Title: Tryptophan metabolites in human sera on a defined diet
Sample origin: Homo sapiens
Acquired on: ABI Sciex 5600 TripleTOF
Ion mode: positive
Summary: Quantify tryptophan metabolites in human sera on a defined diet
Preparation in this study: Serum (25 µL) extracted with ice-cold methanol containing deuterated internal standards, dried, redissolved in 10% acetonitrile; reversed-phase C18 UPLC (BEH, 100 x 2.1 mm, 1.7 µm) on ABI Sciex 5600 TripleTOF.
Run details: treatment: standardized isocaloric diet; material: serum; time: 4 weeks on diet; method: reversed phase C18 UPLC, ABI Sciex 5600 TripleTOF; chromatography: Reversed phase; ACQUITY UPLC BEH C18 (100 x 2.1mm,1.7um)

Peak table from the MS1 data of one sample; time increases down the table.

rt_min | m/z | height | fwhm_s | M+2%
12.57 | 251.212 | 2.2e2 | 34 | -
12.57 | 182.982 | 2.1e2 | 14 | -
12.57 | 239.153 | 1.9e2 | 18 | -
12.57 | 138.993 | 1.7e2 | 21 | -
12.57 | 161.148 | 1.7e2 | 11 | -
12.57 | 119.097 | 1.3e2 | 32 | -
12.57 | 159.133 | 1.2e2 | 14 | -
12.61 | 193.143 | 1.0e3 | 14 | -
12.61 | 309.205 | 9.3e2 | 12 | -
12.61 | 277.249 | 6.2e2 | 21 | -
12.61 | 147.130 | 5.7e2 | 11 | -
12.61 | 348.259 | 4.4e2 | 37 | -
12.61 | 269.207 | 3.0e2 | 16 | -
12.61 | 374.277 | 2.9e2 | 23 | -
12.61 | 179.125 | 2.7e2 | 48 | -
12.61 | 91.061 | 2.6e2 | 25 | -
12.61 | 175.131 | 2.5e2 | 14 | -
12.61 | 269.279 | 2.1e2 | 48 | -
12.61 | 94.073 | 1.7e2 | 25 | -
12.61 | 199.189 | 1.5e2 | 21 | -
12.61 | 169.105 | 1.3e2 | 46 | -
12.61 | 103.964 | 1.1e2 | 18 | -
12.61 | 125.976 | 1.0e2 | 23 | -
12.65 | 277.211 | 3.8e2 | 16 | -
12.65 | 337.205 | 2.2e2 | 21 | -
12.65 | 393.266 | 2.2e2 | 14 | -
12.65 | 229.223 | 1.8e2 | 14 | -
12.65 | 317.248 | 1.5e2 | 21 | -
12.69 | 319.228 | 1.0e3 | 14 | -
12.69 | 225.174 | 8.7e2 | 16 | -
12.69 | 364.327 | 8.2e2 | 21 | -
12.69 | 286.178 | 7.0e2 | 11 | -
12.69 | 324.330 | 6.4e2 | 21 | -
12.69 | 279.230 | 6.1e2 | 18 | -
12.69 | 386.375 | 5.5e2 | 16 | -
12.69 | 481.303 | 4.7e2 | 9 | -
12.69 | 313.182 | 3.7e2 | 46 | -
12.69 | 98.992 | 3.1e2 | 7 | -
12.69 | 333.210 | 3.0e2 | 21 | -
12.69 | 95.093 | 2.9e2 | 94 | -
